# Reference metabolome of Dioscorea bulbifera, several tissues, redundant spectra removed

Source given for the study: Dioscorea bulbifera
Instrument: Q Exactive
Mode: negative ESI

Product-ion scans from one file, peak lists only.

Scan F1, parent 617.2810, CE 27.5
moz: 57.0333, ab: 15 / moz: 59.0125, ab: 25 / moz: 69.0332, ab: 5 / moz: 71.0126, ab: 11 / moz: 73.0282, ab: 10 / moz: 99.0802, ab: 5 / moz: 101.0234, ab: 11 / moz: 101.0596, ab: 15 / moz: 121.1012, ab: 8 / moz: 125.0233, ab: 5 / moz: 129.0910, ab: 7 / moz: 137.0957, ab: 7 / moz: 139.1116, ab: 8 / moz: 171.1017, ab: 37 / moz: 183.1382, ab: 18 / moz: 209.1179, ab: 27 / moz: 209.1539, ab: 8 / moz: 227.1280, ab: 5 / moz: 325.2376, ab: 12 / moz: 351.2172, ab: 14 / moz: 369.2280, ab: 100 / moz: 370.2317, ab: 13

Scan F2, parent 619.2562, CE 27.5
moz: 401.1418, ab: 2 / moz: 415.1576, ab: 4 / moz: 416.1642, ab: 12 / moz: 417.1687, ab: 1 / moz: 430.1821, ab: 3 / moz: 431.1851, ab: 2 / moz: 444.1571, ab: 1 / moz: 459.1827, ab: 100 / moz: 460.1866, ab: 17 / moz: 473.1983, ab: 14 / moz: 474.2052, ab: 8 / moz: 501.1931, ab: 2 / moz: 503.1728, ab: 3 / moz: 517.1865, ab: 2 / moz: 518.1959, ab: 44 / moz: 519.1993, ab: 8 / moz: 532.2115, ab: 7 / moz: 533.2194, ab: 73 / moz: 534.2226, ab: 13 / moz: 587.2314, ab: 6 / moz: 588.2333, ab: 1 / moz: 619.2560, ab: 51

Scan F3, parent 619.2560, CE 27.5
moz: 60.9361, ab: 1 / moz: 61.9866, ab: 2 / moz: 70.0891, ab: 5 / moz: 144.9289, ab: 2 / moz: 401.1386, ab: 3 / moz: 415.1569, ab: 4 / moz: 416.1649, ab: 11 / moz: 430.1772, ab: 3 / moz: 431.1848, ab: 2 / moz: 459.1826, ab: 100 / moz: 460.1867, ab: 19 / moz: 473.1979, ab: 15 / moz: 474.2027, ab: 8 / moz: 503.1690, ab: 4 / moz: 518.1957, ab: 48 / moz: 519.1964, ab: 8 / moz: 532.2136, ab: 11 / moz: 533.2190, ab: 90 / moz: 534.2211, ab: 18 / moz: 587.2289, ab: 5 / moz: 619.2555, ab: 75

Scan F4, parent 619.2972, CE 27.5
moz: 57.0333, ab: 50 / moz: 59.0126, ab: 44 / moz: 71.0125, ab: 16 / moz: 73.0283, ab: 23 / moz: 85.0282, ab: 5 / moz: 99.0440, ab: 13 / moz: 101.0232, ab: 14 / moz: 111.0803, ab: 7 / moz: 123.0441, ab: 18 / moz: 125.0962, ab: 19 / moz: 127.1118, ab: 10 / moz: 155.1061, ab: 5 / moz: 169.0862, ab: 100 / moz: 170.0892, ab: 7 / moz: 193.0863, ab: 21 / moz: 201.1490, ab: 37 / moz: 249.1857, ab: 5 / moz: 269.2122, ab: 15 / moz: 313.2022, ab: 19 / moz: 371.2437, ab: 72 / moz: 372.2461, ab: 9 / moz: 575.3093, ab: 13

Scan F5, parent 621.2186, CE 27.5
moz: 59.0125, ab: 80 / moz: 71.0125, ab: 43 / moz: 73.0282, ab: 15 / moz: 83.0126, ab: 12 / moz: 85.0282, ab: 25 / moz: 89.0232, ab: 12 / moz: 99.0076, ab: 18 / moz: 101.0232, ab: 31 / moz: 113.0233, ab: 27 / moz: 125.0234, ab: 7 / moz: 143.0339, ab: 15 / moz: 161.0446, ab: 19 / moz: 197.0601, ab: 22 / moz: 203.0553, ab: 9 / moz: 225.0552, ab: 91 / moz: 240.0788, ab: 100 / moz: 241.0823, ab: 10 / moz: 255.1024, ab: 100 / moz: 256.1059, ab: 9 / moz: 305.0878, ab: 27 / moz: 323.0981, ab: 48 / moz: 365.1086, ab: 12

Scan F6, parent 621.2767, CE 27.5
moz: 59.0125, ab: 100 / moz: 71.0126, ab: 40 / moz: 72.9917, ab: 4 / moz: 73.0282, ab: 7 / moz: 83.0125, ab: 4 / moz: 85.0283, ab: 13 / moz: 87.0077, ab: 5 / moz: 89.0232, ab: 35 / moz: 101.0233, ab: 21 / moz: 113.0234, ab: 24 / moz: 119.0339, ab: 13 / moz: 132.0443, ab: 4 / moz: 155.1066, ab: 4 / moz: 161.0446, ab: 6 / moz: 179.0550, ab: 7 / moz: 373.1507, ab: 4 / moz: 517.2654, ab: 50 / moz: 518.2684, ab: 8 / moz: 535.2759, ab: 28 / moz: 536.2783, ab: 4 / moz: 545.1778, ab: 9 / moz: 577.2859, ab: 4

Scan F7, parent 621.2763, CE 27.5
moz: 59.0125, ab: 93 / moz: 71.0126, ab: 34 / moz: 87.0075, ab: 13 / moz: 89.0231, ab: 30 / moz: 101.0233, ab: 16 / moz: 113.0232, ab: 21 / moz: 119.0337, ab: 11 / moz: 151.0032, ab: 23 / moz: 155.1070, ab: 15 / moz: 166.0266, ab: 52 / moz: 173.0440, ab: 13 / moz: 179.0549, ab: 11 / moz: 181.0497, ab: 80 / moz: 199.0970, ab: 14 / moz: 300.0262, ab: 15 / moz: 313.0341, ab: 24 / moz: 387.1086, ab: 16 / moz: 417.1554, ab: 100 / moz: 418.1610, ab: 11 / moz: 517.2651, ab: 39 / moz: 535.2749, ab: 20 / moz: 545.1755, ab: 37

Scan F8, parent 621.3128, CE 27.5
moz: 57.0333, ab: 9 / moz: 59.0125, ab: 100 / moz: 71.0125, ab: 42 / moz: 73.0282, ab: 29 / moz: 83.0125, ab: 8 / moz: 85.0282, ab: 13 / moz: 87.0440, ab: 10 / moz: 89.0232, ab: 19 / moz: 101.0232, ab: 29 / moz: 113.0231, ab: 21 / moz: 116.9274, ab: 9 / moz: 119.0340, ab: 12 / moz: 187.1326, ab: 7 / moz: 329.2690, ab: 11 / moz: 337.2377, ab: 7 / moz: 373.2596, ab: 78 / moz: 374.2626, ab: 10 / moz: 487.2925, ab: 9 / moz: 517.3023, ab: 32 / moz: 518.3040, ab: 7 / moz: 535.3153, ab: 18 / moz: 577.3221, ab: 12

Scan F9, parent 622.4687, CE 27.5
moz: 59.0125, ab: 4 / moz: 71.0126, ab: 3 / moz: 85.0282, ab: 1 / moz: 87.0074, ab: 1 / moz: 89.0230, ab: 2 / moz: 101.0232, ab: 2 / moz: 113.0232, ab: 1 / moz: 195.1385, ab: 7 / moz: 223.1338, ab: 6 / moz: 235.0827, ab: 2 / moz: 256.1316, ab: 1 / moz: 275.2018, ab: 4 / moz: 293.2122, ab: 100 / moz: 294.2158, ab: 11 / moz: 325.2530, ab: 1 / moz: 343.2640, ab: 1 / moz: 359.2597, ab: 2 / moz: 369.2431, ab: 2 / moz: 387.2541, ab: 10 / moz: 405.2648, ab: 8

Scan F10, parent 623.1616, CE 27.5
moz: 59.0125, ab: 1 / moz: 71.0125, ab: 4 / moz: 73.0282, ab: 3 / moz: 87.0076, ab: 2 / moz: 89.0232, ab: 24 / moz: 103.0388, ab: 2 / moz: 119.0492, ab: 1 / moz: 131.0340, ab: 6 / moz: 133.0284, ab: 2 / moz: 134.0368, ab: 2 / moz: 135.0442, ab: 27 / moz: 136.0475, ab: 1 / moz: 149.0446, ab: 100 / moz: 150.0481, ab: 3 / moz: 161.0235, ab: 4 / moz: 163.0393, ab: 2 / moz: 165.0396, ab: 3 / moz: 179.0343, ab: 16 / moz: 180.0377, ab: 1 / moz: 311.0772, ab: 22 / moz: 312.0805, ab: 1

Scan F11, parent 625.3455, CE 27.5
moz: 57.0332, ab: 7 / moz: 59.0125, ab: 50 / moz: 71.0125, ab: 21 / moz: 85.0282, ab: 10 / moz: 89.0232, ab: 12 / moz: 101.0233, ab: 11 / moz: 113.0235, ab: 16 / moz: 257.0440, ab: 5 / moz: 271.0240, ab: 14 / moz: 272.0297, ab: 8 / moz: 273.0297, ab: 7 / moz: 299.0202, ab: 12 / moz: 300.0252, ab: 16 / moz: 301.0284, ab: 19 / moz: 315.0501, ab: 16 / moz: 316.0517, ab: 17 / moz: 317.0569, ab: 12 / moz: 377.2907, ab: 10 / moz: 521.3330, ab: 100 / moz: 522.3357, ab: 19 / moz: 539.3441, ab: 21 / moz: 581.3533, ab: 12

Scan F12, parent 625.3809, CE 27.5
moz: 59.0125, ab: 62 / moz: 61.9871, ab: 34 / moz: 71.0125, ab: 21 / moz: 88.9868, ab: 15 / moz: 101.0231, ab: 12 / moz: 113.0233, ab: 12 / moz: 125.0237, ab: 21 / moz: 155.1069, ab: 19 / moz: 213.0915, ab: 30 / moz: 214.0945, ab: 21 / moz: 215.0975, ab: 11 / moz: 257.0818, ab: 100 / moz: 258.0851, ab: 82 / moz: 259.0876, ab: 59 / moz: 281.0815, ab: 13 / moz: 282.0857, ab: 11 / moz: 301.0352, ab: 50 / moz: 462.1474, ab: 15 / moz: 463.1510, ab: 36 / moz: 493.1736, ab: 12 / moz: 505.3390, ab: 19 / moz: 521.3278, ab: 12

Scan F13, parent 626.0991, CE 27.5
moz: 59.0125, ab: 18 / moz: 61.9869, ab: 10 / moz: 71.0126, ab: 9 / moz: 73.0283, ab: 4 / moz: 85.0282, ab: 4 / moz: 89.0233, ab: 4 / moz: 101.0233, ab: 5 / moz: 194.0086, ab: 5 / moz: 243.0293, ab: 7 / moz: 255.0300, ab: 15 / moz: 271.0248, ab: 28 / moz: 299.0199, ab: 11 / moz: 300.0273, ab: 69 / moz: 301.0318, ab: 7 / moz: 314.0426, ab: 6 / moz: 315.0509, ab: 100 / moz: 316.0537, ab: 9 / moz: 519.1148, ab: 12 / moz: 521.3308, ab: 19 / moz: 522.3322, ab: 7 / moz: 539.3425, ab: 5 / moz: 581.3561, ab: 4

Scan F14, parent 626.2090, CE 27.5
moz: 59.0125, ab: 4 / moz: 61.9870, ab: 100 / moz: 71.0125, ab: 1

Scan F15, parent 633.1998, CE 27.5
moz: 59.0125, ab: 21 / moz: 71.0125, ab: 13 / moz: 73.0282, ab: 10 / moz: 89.0231, ab: 6 / moz: 101.0233, ab: 9 / moz: 109.0282, ab: 11 / moz: 122.0364, ab: 9 / moz: 123.0440, ab: 15 / moz: 135.1169, ab: 9 / moz: 137.0234, ab: 20 / moz: 155.1070, ab: 21 / moz: 161.0596, ab: 9 / moz: 161.0965, ab: 10 / moz: 165.0183, ab: 28 / moz: 179.1070, ab: 36 / moz: 199.0969, ab: 21 / moz: 203.0707, ab: 8 / moz: 205.0506, ab: 11 / moz: 223.0970, ab: 51 / moz: 385.2224, ab: 8 / moz: 427.1616, ab: 12 / moz: 633.1973, ab: 100

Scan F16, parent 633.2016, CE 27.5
moz: 59.0125, ab: 28 / moz: 71.0125, ab: 15 / moz: 73.0281, ab: 13 / moz: 89.0231, ab: 7 / moz: 96.9587, ab: 7 / moz: 101.0232, ab: 14 / moz: 109.0283, ab: 10 / moz: 116.9278, ab: 14 / moz: 123.0441, ab: 12 / moz: 135.1168, ab: 8 / moz: 137.0235, ab: 21 / moz: 155.1069, ab: 31 / moz: 161.0963, ab: 17 / moz: 165.0184, ab: 24 / moz: 179.1068, ab: 47 / moz: 199.0969, ab: 44 / moz: 205.0501, ab: 8 / moz: 223.0970, ab: 78 / moz: 385.1497, ab: 12 / moz: 385.2226, ab: 14 / moz: 427.1613, ab: 25 / moz: 633.1968, ab: 100

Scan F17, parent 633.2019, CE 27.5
moz: 59.0125, ab: 25 / moz: 71.0125, ab: 16 / moz: 73.0283, ab: 11 / moz: 83.0127, ab: 9 / moz: 101.0232, ab: 11 / moz: 109.0285, ab: 12 / moz: 113.0234, ab: 8 / moz: 116.9277, ab: 9 / moz: 123.0443, ab: 12 / moz: 125.0232, ab: 8 / moz: 137.0236, ab: 18 / moz: 155.1068, ab: 27 / moz: 161.0964, ab: 13 / moz: 165.0186, ab: 21 / moz: 179.1071, ab: 45 / moz: 199.0970, ab: 32 / moz: 205.0502, ab: 10 / moz: 223.0972, ab: 72 / moz: 385.1504, ab: 10 / moz: 385.2234, ab: 10 / moz: 427.1609, ab: 20 / moz: 633.1975, ab: 100

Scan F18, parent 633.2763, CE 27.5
moz: 57.0332, ab: 58 / moz: 59.0125, ab: 32 / moz: 71.0125, ab: 10 / moz: 73.0281, ab: 16 / moz: 85.0283, ab: 68 / moz: 97.0645, ab: 7 / moz: 99.0440, ab: 18 / moz: 101.0234, ab: 10 / moz: 109.0647, ab: 28 / moz: 123.0443, ab: 14 / moz: 125.0958, ab: 15 / moz: 137.0958, ab: 11 / moz: 153.0913, ab: 10 / moz: 155.1071, ab: 9 / moz: 169.0861, ab: 100 / moz: 179.1073, ab: 11 / moz: 193.0863, ab: 13 / moz: 197.1178, ab: 51 / moz: 215.1285, ab: 51 / moz: 289.0714, ab: 24 / moz: 327.1815, ab: 10 / moz: 385.2231, ab: 59

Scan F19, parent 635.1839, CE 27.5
moz: 55.0175, ab: 7 / moz: 59.0125, ab: 19 / moz: 71.0125, ab: 18 / moz: 73.0281, ab: 8 / moz: 75.0074, ab: 5 / moz: 83.0125, ab: 10 / moz: 99.0076, ab: 5 / moz: 101.0231, ab: 7 / moz: 111.0075, ab: 7 / moz: 112.9868, ab: 8 / moz: 127.0025, ab: 13 / moz: 137.0961, ab: 10 / moz: 154.9976, ab: 50 / moz: 155.1068, ab: 81 / moz: 187.0240, ab: 23 / moz: 199.0968, ab: 100 / moz: 200.1003, ab: 6 / moz: 227.0343, ab: 11 / moz: 255.0300, ab: 20 / moz: 284.0324, ab: 28 / moz: 387.2395, ab: 11 / moz: 559.1683, ab: 7

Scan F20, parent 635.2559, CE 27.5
moz: 59.0125, ab: 100 / moz: 71.0125, ab: 69 / moz: 73.0282, ab: 23 / moz: 83.0125, ab: 8 / moz: 85.0282, ab: 23 / moz: 87.0075, ab: 7 / moz: 89.0232, ab: 42 / moz: 95.0128, ab: 7 / moz: 101.0232, ab: 44 / moz: 113.0234, ab: 44 / moz: 119.0340, ab: 18 / moz: 125.0232, ab: 8 / moz: 143.0341, ab: 9 / moz: 149.0446, ab: 8 / moz: 161.0442, ab: 19 / moz: 179.0556, ab: 8 / moz: 191.0555, ab: 11 / moz: 531.2451, ab: 77 / moz: 532.2524, ab: 13 / moz: 549.2560, ab: 48 / moz: 550.2603, ab: 9 / moz: 591.2710, ab: 14

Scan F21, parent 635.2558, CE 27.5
moz: 59.0125, ab: 100 / moz: 71.0125, ab: 52 / moz: 73.0282, ab: 9 / moz: 83.0125, ab: 6 / moz: 85.0282, ab: 18 / moz: 87.0074, ab: 5 / moz: 89.0232, ab: 39 / moz: 95.0125, ab: 7 / moz: 101.0232, ab: 25 / moz: 113.0233, ab: 34 / moz: 119.0339, ab: 12 / moz: 125.0235, ab: 3 / moz: 143.0337, ab: 5 / moz: 161.0446, ab: 10 / moz: 173.0448, ab: 4 / moz: 179.0549, ab: 7 / moz: 369.1920, ab: 3 / moz: 531.2446, ab: 65 / moz: 532.2480, ab: 6 / moz: 549.2551, ab: 36 / moz: 550.2567, ab: 7 / moz: 591.2651, ab: 9

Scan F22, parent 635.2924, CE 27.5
moz: 57.0332, ab: 15 / moz: 59.0126, ab: 36 / moz: 71.0126, ab: 13 / moz: 73.0282, ab: 22 / moz: 89.0233, ab: 5 / moz: 96.9590, ab: 5 / moz: 97.0647, ab: 8 / moz: 101.0233, ab: 10 / moz: 111.0806, ab: 9 / moz: 113.0233, ab: 6 / moz: 123.0441, ab: 5 / moz: 123.0806, ab: 6 / moz: 125.0959, ab: 5 / moz: 159.1019, ab: 35 / moz: 169.0862, ab: 22 / moz: 217.1432, ab: 9 / moz: 343.2487, ab: 5 / moz: 369.2273, ab: 7 / moz: 387.2390, ab: 100 / moz: 388.2416, ab: 10 / moz: 591.3035, ab: 37 / moz: 592.3034, ab: 6

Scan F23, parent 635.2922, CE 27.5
moz: 57.0332, ab: 40 / moz: 59.0125, ab: 20 / moz: 71.0125, ab: 12 / moz: 73.0282, ab: 20 / moz: 85.0281, ab: 7 / moz: 87.0439, ab: 11 / moz: 99.0441, ab: 11 / moz: 99.0805, ab: 5 / moz: 101.0232, ab: 9 / moz: 123.0441, ab: 10 / moz: 125.0960, ab: 11 / moz: 129.0910, ab: 6 / moz: 137.0963, ab: 7 / moz: 153.0912, ab: 5 / moz: 169.0862, ab: 87 / moz: 173.1176, ab: 9 / moz: 193.0867, ab: 12 / moz: 217.1441, ab: 92 / moz: 218.1478, ab: 6 / moz: 369.2281, ab: 5 / moz: 387.2390, ab: 100 / moz: 388.2426, ab: 11

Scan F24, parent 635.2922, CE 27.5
moz: 57.0332, ab: 16 / moz: 59.0125, ab: 15 / moz: 71.0126, ab: 7 / moz: 73.0282, ab: 12 / moz: 85.0283, ab: 8 / moz: 87.0439, ab: 8 / moz: 101.0232, ab: 5 / moz: 109.0647, ab: 5 / moz: 111.0805, ab: 8 / moz: 125.0960, ab: 7 / moz: 129.0910, ab: 5 / moz: 137.0964, ab: 7 / moz: 153.0914, ab: 8 / moz: 155.1069, ab: 6 / moz: 159.1018, ab: 5 / moz: 169.0861, ab: 23 / moz: 173.1175, ab: 7 / moz: 217.1439, ab: 37 / moz: 285.2071, ab: 5 / moz: 369.2276, ab: 5 / moz: 387.2386, ab: 100 / moz: 388.2415, ab: 10

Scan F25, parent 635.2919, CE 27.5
moz: 57.0332, ab: 52 / moz: 59.0125, ab: 19 / moz: 71.0125, ab: 10 / moz: 73.0282, ab: 15 / moz: 85.0283, ab: 6 / moz: 87.0439, ab: 8 / moz: 99.0440, ab: 16 / moz: 101.0230, ab: 6 / moz: 123.0442, ab: 13 / moz: 125.0963, ab: 16 / moz: 129.0911, ab: 5 / moz: 153.0908, ab: 6 / moz: 169.0862, ab: 97 / moz: 173.1176, ab: 9 / moz: 193.0862, ab: 16 / moz: 217.1441, ab: 100 / moz: 218.1470, ab: 5 / moz: 227.0349, ab: 5 / moz: 255.0296, ab: 10 / moz: 284.0323, ab: 11 / moz: 329.1970, ab: 10 / moz: 387.2393, ab: 14

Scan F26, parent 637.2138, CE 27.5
moz: 55.0176, ab: 8 / moz: 59.0125, ab: 100 / moz: 69.0333, ab: 3 / moz: 71.0125, ab: 26 / moz: 73.0281, ab: 5 / moz: 83.0126, ab: 4 / moz: 85.0283, ab: 10 / moz: 89.0231, ab: 11 / moz: 97.0283, ab: 5 / moz: 99.0076, ab: 6 / moz: 101.0233, ab: 10 / moz: 113.0235, ab: 6 / moz: 125.0232, ab: 16 / moz: 131.0338, ab: 9 / moz: 233.0670, ab: 5 / moz: 241.0873, ab: 6 / moz: 242.0947, ab: 10 / moz: 257.1181, ab: 56 / moz: 258.1216, ab: 4 / moz: 275.0772, ab: 49 / moz: 293.0876, ab: 11 / moz: 335.0986, ab: 9

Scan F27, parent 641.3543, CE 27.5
moz: 59.0125, ab: 2 / moz: 71.0126, ab: 1 / moz: 89.0230, ab: 1 / moz: 101.0232, ab: 1 / moz: 183.1383, ab: 6 / moz: 193.1227, ab: 2 / moz: 211.1333, ab: 100 / moz: 212.1368, ab: 6 / moz: 235.0821, ab: 2 / moz: 253.0926, ab: 4 / moz: 387.2548, ab: 1 / moz: 405.2646, ab: 1 / moz: 447.2237, ab: 5 / moz: 641.3533, ab: 1

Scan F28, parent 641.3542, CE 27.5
moz: 59.0125, ab: 2 / moz: 71.0126, ab: 1 / moz: 89.0231, ab: 1 / moz: 101.0232, ab: 1 / moz: 183.1383, ab: 7 / moz: 193.1225, ab: 2 / moz: 211.1333, ab: 100 / moz: 212.1366, ab: 6 / moz: 235.0821, ab: 2 / moz: 253.0926, ab: 4 / moz: 447.2233, ab: 5

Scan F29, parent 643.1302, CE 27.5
moz: 59.0125, ab: 3 / moz: 71.0489, ab: 17 / moz: 95.0490, ab: 16 / moz: 97.0283, ab: 15 / moz: 115.0389, ab: 4 / moz: 133.0285, ab: 12 / moz: 135.0442, ab: 8 / moz: 137.0232, ab: 7 / moz: 139.0391, ab: 100 / moz: 140.0422, ab: 4 / moz: 161.0235, ab: 52 / moz: 162.0275, ab: 3 / moz: 165.0184, ab: 41 / moz: 166.0217, ab: 2 / moz: 179.0343, ab: 7 / moz: 183.0291, ab: 51 / moz: 184.0326, ab: 3 / moz: 323.0772, ab: 16 / moz: 489.1037, ab: 25 / moz: 490.1079, ab: 4 / moz: 507.1142, ab: 98 / moz: 508.1169, ab: 14

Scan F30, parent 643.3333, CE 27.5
moz: 58.0047, ab: 2 / moz: 59.0125, ab: 100 / moz: 71.0125, ab: 54 / moz: 72.9918, ab: 3 / moz: 73.0282, ab: 32 / moz: 83.0126, ab: 11 / moz: 85.0282, ab: 11 / moz: 87.0076, ab: 3 / moz: 89.0232, ab: 38 / moz: 95.0127, ab: 3 / moz: 101.0232, ab: 44 / moz: 113.0234, ab: 29 / moz: 119.0339, ab: 18 / moz: 125.0234, ab: 2 / moz: 131.0338, ab: 5 / moz: 136.0519, ab: 1 / moz: 143.0341, ab: 6 / moz: 149.0446, ab: 5 / moz: 161.0448, ab: 11 / moz: 179.0552, ab: 9 / moz: 583.3137, ab: 2 / moz: 601.3212, ab: 4
